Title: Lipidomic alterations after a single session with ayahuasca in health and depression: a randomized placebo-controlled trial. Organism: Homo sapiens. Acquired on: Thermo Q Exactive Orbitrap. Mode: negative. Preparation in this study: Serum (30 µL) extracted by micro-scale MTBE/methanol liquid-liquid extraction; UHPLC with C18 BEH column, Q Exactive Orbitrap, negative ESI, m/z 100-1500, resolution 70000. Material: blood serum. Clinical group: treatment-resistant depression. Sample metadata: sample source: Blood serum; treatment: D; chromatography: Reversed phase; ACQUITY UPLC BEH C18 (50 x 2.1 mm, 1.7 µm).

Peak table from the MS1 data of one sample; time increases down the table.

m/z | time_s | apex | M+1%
214.1531 | 686 | 2.4e5 | -
531.3171 | 686 | 2.1e5 | -
885.8998 | 686 | 2.3e5 | -
448.9966 | 686 | 2.2e5 | -
523.2560 | 686 | 2.2e5 | -
355.0107 | 686 | 2.2e5 | -
337.2053 | 686 | 1.8e5 | -
112.0768 | 686 | 1.8e5 | -
224.0233 | 687 | 2.5e5 | -
387.2389 | 687 | 2.3e5 | -
187.0098 | 688 | 2.5e5 | -
150.0018 | 688 | 1.8e5 | -
465.9866 | 688 | 2.0e5 | -
483.1733 | 688 | 1.9e5 | -
487.2549 | 688 | 1.8e5 | -
703.7337 | 689 | 3.9e5 | 71
101.0608 | 689 | 2.3e5 | -
257.0520 | 689 | 2.0e5 | -
627.0182 | 689 | 1.9e5 | -
311.1268 | 689 | 1.8e5 | -
717.7490 | 690 | 3.4e5 | -
847.6520 | 690 | 3.2e5 | -
485.3085 | 690 | 2.3e5 | -
141.0613 | 690 | 1.6e5 | -
202.0295 | 691 | 2.6e5 | -
477.3251 | 691 | 2.1e5 | -
198.9756 | 691 | 2.1e5 | -
171.0663 | 691 | 2.0e5 | -
424.3878 | 691 | 1.7e5 | -
264.1607 | 691 | 1.6e5 | -
457.9989 | 692 | 2.9e5 | -
509.4210 | 692 | 1.4e5 | -
362.9818 | 693 | 4.1e5 | -
401.1816 | 693 | 2.7e5 | -
321.1555 | 693 | 2.4e5 | -
718.7521 | 693 | 2.2e5 | -
287.0447 | 693 | 2.6e5 | -
335.1263 | 693 | 1.8e5 | -
199.0528 | 693 | 1.6e5 | -
410.1631 | 694 | 2.1e5 | -
366.2706 | 695 | 4.3e5 | -
745.7808 | 695 | 3.7e5 | -
173.0042 | 695 | 2.9e5 | -
141.0123 | 695 | 2.6e5 | -
202.9969 | 695 | 2.4e5 | -
432.9505 | 695 | 1.8e5 | -
661.5480 | 696 | 2.7e5 | -
351.1215 | 696 | 2.1e5 | -
467.3742 | 696 | 2.0e5 | -
131.0713 | 696 | 1.6e5 | -
357.1558 | 696 | 2.5e5 | -
353.3059 | 696 | 2.3e5 | -
222.9520 | 696 | 2.2e5 | -
467.2057 | 696 | 2.0e5 | -
397.3322 | 696 | 1.9e5 | -
396.1467 | 697 | 2.1e5 | -
377.1820 | 697 | 1.7e5 | -
380.1579 | 697 | 1.6e5 | -
577.5926 | 698 | 3.3e5 | -
299.1134 | 698 | 2.2e5 | -
591.3186 | 698 | 1.9e5 | -
1089.8258 | 698 | 1.6e5 | -
759.7960 | 699 | 4.3e5 | -
515.3006 | 699 | 2.6e5 | -
787.8271 | 699 | 2.6e5 | -
253.1072 | 699 | 2.4e5 | -
314.1685 | 699 | 2.0e5 | -
495.2245 | 699 | 2.0e5 | -
317.1243 | 699 | 1.7e5 | -
411.1791 | 699 | 2.9e5 | -
359.2440 | 699 | 2.6e5 | -
519.1488 | 699 | 2.1e5 | -
422.3020 | 700 | 3.0e5 | -
445.2077 | 700 | 2.7e5 | -
365.2360 | 700 | 2.5e5 | -
112.0768 | 700 | 2.3e5 | -
231.1238 | 700 | 2.1e5 | -
117.0558 | 700 | 2.1e5 | -
319.2125 | 700 | 1.7e5 | -
621.0011 | 701 | 3.1e5 | -
337.1422 | 701 | 2.2e5 | -
321.1113 | 701 | 2.1e5 | -
327.2177 | 701 | 3.1e5 | -
197.0820 | 701 | 2.3e5 | -
465.9866 | 701 | 2.3e5 | -
387.2751 | 701 | 2.2e5 | -
313.1296 | 702 | 3.5e5 | -
351.2519 | 702 | 2.8e5 | -
385.2596 | 702 | 2.4e5 | -
543.2827 | 702 | 2.1e5 | -
340.2938 | 703 | 3.4e5 | -
358.9619 | 703 | 3.0e5 | -
801.8425 | 703 | 3.0e5 | -
419.2403 | 703 | 2.8e5 | -
432.9505 | 703 | 2.6e5 | -
137.0608 | 703 | 2.5e5 | -
501.3069 | 703 | 2.4e5 | -
483.1736 | 703 | 2.4e5 | -
668.6025 | 703 | 2.3e5 | -
391.2337 | 703 | 2.3e5 | -
415.2703 | 703 | 2.1e5 | -
178.9782 | 703 | 2.0e5 | -
257.0518 | 703 | 2.0e5 | -
439.3791 | 703 | 1.9e5 | -
313.2021 | 703 | 1.8e5 | -
381.2625 | 704 | 4.5e5 | -
289.1658 | 704 | 4.3e5 | -
473.2390 | 704 | 4.0e5 | -
687.5716 | 704 | 2.9e5 | -
231.0873 | 704 | 2.6e5 | -
194.9885 | 704 | 2.1e5 | -
469.1576 | 704 | 1.9e5 | -
413.2907 | 704 | 1.6e5 | -
433.2082 | 704 | 4.5e5 | -
475.2550 | 704 | 4.3e5 | -
429.2129 | 704 | 3.9e5 | -
394.1734 | 704 | 3.7e5 | -
517.3013 | 704 | 3.2e5 | -
491.2486 | 704 | 2.9e5 | -
257.2395 | 704 | 2.6e5 | -
397.1614 | 704 | 2.5e5 | -
829.8735 | 704 | 2.4e5 | -
409.3322 | 704 | 2.3e5 | -
352.2128 | 704 | 2.2e5 | -
424.3879 | 704 | 2.1e5 | -
670.5734 | 704 | 2.0e5 | -
233.1029 | 704 | 1.7e5 | -
531.2821 | 705 | 3.2e5 | -
431.1919 | 705 | 2.7e5 | -
485.3090 | 705 | 2.3e5 | -
371.2437 | 705 | 2.2e5 | -
533.2964 | 706 | 2.4e5 | -
264.1606 | 706 | 2.2e5 | -
495.2244 | 706 | 2.1e5 | -
213.0768 | 706 | 2.0e5 | -
385.1874 | 706 | 3.5e5 | -
425.3273 | 706 | 3.5e5 | -
311.2228 | 706 | 3.1e5 | -
790.5379 | 706 | 2.5e5 | -
501.2705 | 706 | 2.5e5 | -
369.1917 | 706 | 2.1e5 | -
343.2488 | 706 | 2.0e5 | -
353.3424 | 706 | 1.9e5 | -
234.9756 | 706 | 1.7e5 | -
216.9177 | 706 | 1.6e5 | -
684.5975 | 707 | 4.7e5 | -
301.2021 | 707 | 4.1e5 | -
561.3267 | 707 | 2.9e5 | -
479.3224 | 707 | 2.3e5 | -
575.3428 | 707 | 1.9e5 | -
375.1663 | 708 | 4.4e5 | -
660.5533 | 708 | 4.0e5 | -
309.2050 | 708 | 3.5e5 | -
443.2286 | 708 | 2.9e5 | -
170.9113 | 708 | 2.3e5 | -
843.8891 | 708 | 2.3e5 | -
436.1825 | 708 | 2.2e5 | -
243.0873 | 708 | 2.2e5 | -
353.2158 | 708 | 2.0e5 | -
351.1574 | 708 | 1.8e5 | -
461.2394 | 709 | 4.6e5 | -
229.1444 | 709 | 4.6e5 | -
347.1712 | 709 | 4.5e5 | -
343.1762 | 709 | 4.3e5 | -
379.1976 | 709 | 3.3e5 | -
467.2053 | 709 | 2.9e5 | -
549.5251 | 709 | 2.7e5 | -
229.0381 | 709 | 2.3e5 | -
227.0536 | 709 | 2.3e5 | -
198.9756 | 709 | 1.9e5 | -
545.3328 | 709 | 1.7e5 | -
245.1394 | 709 | 3.1e5 | -
261.1344 | 709 | 2.9e5 | -
377.1819 | 709 | 2.4e5 | -
295.0953 | 709 | 2.1e5 | -
461.3119 | 709 | 1.8e5 | -
465.4674 | 709 | 1.6e5 | -
419.2651 | 710 | 3.8e5 | -
403.2701 | 710 | 3.3e5 | -
396.1464 | 710 | 2.8e5 | -
438.1980 | 710 | 2.0e5 | -
361.1870 | 711 | 4.4e5 | -
178.1237 | 711 | 4.1e5 | -
215.1652 | 711 | 3.8e5 | -
213.1134 | 711 | 3.3e5 | -
494.2241 | 711 | 2.6e5 | -
197.1183 | 711 | 2.4e5 | -
150.0018 | 711 | 2.3e5 | -
467.3741 | 711 | 2.3e5 | -
431.2649 | 711 | 2.0e5 | -
395.1835 | 711 | 1.9e5 | -
289.1293 | 711 | 4.6e5 | -
387.1661 | 711 | 4.1e5 | -
403.2338 | 711 | 4.1e5 | -
173.0819 | 711 | 3.3e5 | -
217.0132 | 711 | 3.3e5 | -
353.3060 | 711 | 2.5e5 | -
203.0926 | 711 | 2.3e5 | -
427.2340 | 711 | 2.2e5 | -
269.1028 | 711 | 2.0e5 | -
445.2441 | 712 | 4.6e5 | -
172.1424 | 712 | 4.0e5 | -
383.2804 | 712 | 4.0e5 | -
477.2703 | 712 | 3.4e5 | -
451.2107 | 712 | 3.0e5 | -
469.1577 | 712 | 2.3e5 | -
203.1288 | 712 | 2.1e5 | -
151.0400 | 713 | 3.6e5 | -
271.1916 | 713 | 3.4e5 | -
347.2076 | 713 | 2.7e5 | -
281.1743 | 713 | 2.4e5 | -
137.0608 | 713 | 2.4e5 | -
470.2795 | 713 | 2.1e5 | -
483.1730 | 713 | 1.9e5 | -
473.2784 | 714 | 4.0e5 | -
489.2705 | 714 | 3.6e5 | -
429.2493 | 714 | 3.5e5 | -
112.0768 | 714 | 2.3e5 | -
195.1027 | 714 | 1.9e5 | -
357.2283 | 714 | 3.0e5 | -
670.5741 | 714 | 3.0e5 | -
135.0452 | 714 | 2.3e5 | -
457.9988 | 714 | 2.2e5 | -
591.5720 | 714 | 2.0e5 | -
187.0976 | 715 | 4.3e5 | -
183.1026 | 715 | 3.4e5 | -
459.3272 | 715 | 3.3e5 | -
257.1760 | 715 | 3.1e5 | -
319.1398 | 715 | 2.8e5 | -
264.1605 | 715 | 1.8e5 | -
371.2075 | 716 | 4.3e5 | -
371.1713 | 716 | 4.3e5 | -
447.2237 | 716 | 4.2e5 | -
399.2388 | 716 | 4.0e5 | -
361.2234 | 716 | 3.9e5 | -
155.1077 | 716 | 3.9e5 | -
345.1919 | 716 | 3.9e5 | -
453.3950 | 716 | 3.8e5 | -
187.1340 | 716 | 3.4e5 | -
487.2907 | 716 | 3.4e5 | -
509.3520 | 716 | 3.2e5 | -
487.2545 | 716 | 2.8e5 | -
382.3409 | 716 | 2.7e5 | -
321.1554 | 716 | 2.7e5 | -
270.2157 | 716 | 2.5e5 | -
317.1242 | 716 | 2.2e5 | -
257.0521 | 716 | 2.2e5 | -
110.9757 | 716 | 2.2e5 | -
122.0329 | 716 | 2.1e5 | -
241.1809 | 717 | 4.2e5 | -
323.2207 | 717 | 3.8e5 | -
285.1345 | 717 | 3.7e5 | -
217.0139 | 717 | 3.5e5 | -
531.3171 | 717 | 3.3e5 | -
461.2758 | 717 | 3.3e5 | -
385.2233 | 717 | 3.3e5 | -
401.2543 | 717 | 2.8e5 | -
341.3060 | 717 | 2.7e5 | -
427.3065 | 717 | 2.4e5 | -
311.1268 | 717 | 2.3e5 | -
313.2750 | 717 | 2.2e5 | -
413.2908 | 717 | 1.9e5 | -
166.0873 | 717 | 1.8e5 | -
206.1548 | 717 | 1.7e5 | -
215.1289 | 717 | 4.5e5 | -
303.1814 | 717 | 4.4e5 | -
389.2183 | 717 | 4.3e5 | -
345.2282 | 717 | 4.2e5 | -
507.4780 | 717 | 3.9e5 | -
419.2283 | 717 | 3.8e5 | -
391.1976 | 717 | 3.5e5 | -
367.2853 | 717 | 3.0e5 | -
253.1435 | 717 | 3.0e5 | -
464.0154 | 717 | 3.0e5 | -
228.0407 | 717 | 2.9e5 | -
267.1238 | 717 | 2.6e5 | -
389.2902 | 717 | 2.5e5 | -
214.1894 | 717 | 2.5e5 | -
352.2129 | 717 | 2.2e5 | -
413.3272 | 717 | 2.2e5 | -
394.2703 | 717 | 2.1e5 | -
277.1293 | 717 | 2.1e5 | -
297.1704 | 717 | 2.1e5 | -
489.2336 | 717 | 2.0e5 | -
422.2056 | 717 | 2.0e5 | -
306.0266 | 717 | 2.0e5 | -
399.2751 | 717 | 1.9e5 | -
381.3738 | 718 | 3.7e5 | -
333.1920 | 718 | 3.6e5 | -
329.2333 | 718 | 3.3e5 | -
457.2808 | 718 | 3.2e5 | -
243.1964 | 718 | 2.7e5 | -
320.1099 | 718 | 2.5e5 | -
369.1915 | 718 | 2.5e5 | -
536.2717 | 718 | 2.5e5 | -
172.1061 | 718 | 1.8e5 | -
325.2008 | 719 | 3.1e5 | -
341.1371 | 719 | 3.1e5 | -
197.9632 | 719 | 2.7e5 | -
503.2495 | 719 | 2.6e5 | -
355.2125 | 719 | 2.4e5 | -
335.1265 | 719 | 2.3e5 | -
432.9507 | 719 | 2.1e5 | -
279.1634 | 719 | 2.1e5 | -
319.2125 | 719 | 1.7e5 | -
375.2388 | 719 | 3.3e5 | -
401.1815 | 719 | 3.0e5 | -
269.1395 | 719 | 3.0e5 | -
291.1451 | 719 | 2.5e5 | -
313.2022 | 719 | 2.3e5 | -
353.2698 | 719 | 2.1e5 | -
349.1420 | 719 | 2.1e5 | -
353.3425 | 719 | 2.1e5 | -
325.2384 | 720 | 4.3e5 | -
285.1709 | 720 | 3.6e5 | -
213.0155 | 720 | 3.5e5 | -
668.6022 | 720 | 2.5e5 | -
475.1749 | 720 | 2.1e5 | -
296.0654 | 721 | 3.5e5 | -
369.2646 | 721 | 2.9e5 | -
197.0819 | 721 | 2.8e5 | -
295.0953 | 721 | 2.7e5 | -
489.1912 | 721 | 2.4e5 | -
149.0607 | 721 | 2.2e5 | -
207.0662 | 721 | 2.0e5 | -
383.2073 | 721 | 1.8e5 | -
433.2442 | 722 | 4.2e5 | -
173.1182 | 722 | 3.7e5 | -
343.2124 | 722 | 3.2e5 | -
418.2151 | 722 | 2.8e5 | -
343.1398 | 722 | 2.7e5 | -
297.1347 | 722 | 2.6e5 | -
485.3098 | 722 | 2.2e5 | -
329.1971 | 722 | 2.2e5 | -
201.1497 | 722 | 1.9e5 | -
415.2703 | 722 | 1.9e5 | -
227.1653 | 722 | 4.7e5 | -
212.1292 | 722 | 3.9e5 | -
315.2540 | 722 | 2.7e5 | -
283.1184 | 722 | 2.7e5 | -
168.0303 | 722 | 2.7e5 | -
355.1761 | 722 | 2.6e5 | -
159.1026 | 722 | 2.5e5 | -
178.9783 | 722 | 1.9e5 | -
192.1394 | 723 | 4.6e5 | -
305.1607 | 723 | 4.6e5 | -
503.2861 | 723 | 4.1e5 | -
139.0764 | 723 | 3.5e5 | -
405.2131 | 723 | 3.5e5 | -
269.1760 | 723 | 3.3e5 | -
206.9945 | 723 | 3.0e5 | -
409.3321 | 723 | 2.6e5 | -
509.3517 | 723 | 2.3e5 | -
341.2061 | 723 | 1.9e5 | -
359.2076 | 724 | 4.3e5 | -
287.1502 | 724 | 3.2e5 | -
216.9944 | 724 | 2.7e5 | -
410.1632 | 724 | 2.5e5 | -
351.2206 | 724 | 2.3e5 | -
353.1990 | 724 | 2.2e5 | -
391.2338 | 724 | 2.1e5 | -
417.2496 | 724 | 4.5e5 | -
459.2602 | 724 | 4.4e5 | -
271.1553 | 724 | 3.3e5 | -
383.3167 | 724 | 2.7e5 | -
269.1031 | 724 | 2.3e5 | -
100.9336 | 724 | 2.2e5 | -
358.9618 | 724 | 2.1e5 | -
427.1965 | 724 | 2.0e5 | -
211.1340 | 725 | 4.1e5 | -
200.1737 | 725 | 2.9e5 | -
495.4420 | 725 | 2.4e5 | -
233.1030 | 725 | 2.1e5 | -
394.2706 | 725 | 2.0e5 | -
467.3741 | 725 | 2.0e5 | -
435.2239 | 725 | 1.9e5 | -
415.1973 | 726 | 4.2e5 | -
341.2697 | 726 | 4.2e5 | -
151.0764 | 726 | 2.4e5 | -
445.2079 | 726 | 2.4e5 | -
469.0290 | 726 | 2.2e5 | -
339.1579 | 726 | 2.2e5 | -
533.2961 | 726 | 2.2e5 | -
365.2364 | 726 | 2.1e5 | -
353.2160 | 726 | 2.0e5 | -
509.4209 | 726 | 2.0e5 | -
137.0608 | 726 | 1.9e5 | -
303.1450 | 727 | 4.3e5 | -
457.2449 | 727 | 3.5e5 | -
397.1619 | 727 | 2.3e5 | -
287.9943 | 727 | 2.2e5 | -
477.2334 | 727 | 2.1e5 | -
229.1808 | 727 | 3.2e5 | -
387.2389 | 727 | 2.2e5 | -
302.9990 | 727 | 2.1e5 | -
197.9631 | 729 | 2.9e5 | -
150.0018 | 729 | 2.5e5 | -
377.1821 | 729 | 2.5e5 | -
173.0041 | 729 | 2.2e5 | -
131.0713 | 729 | 2.2e5 | -
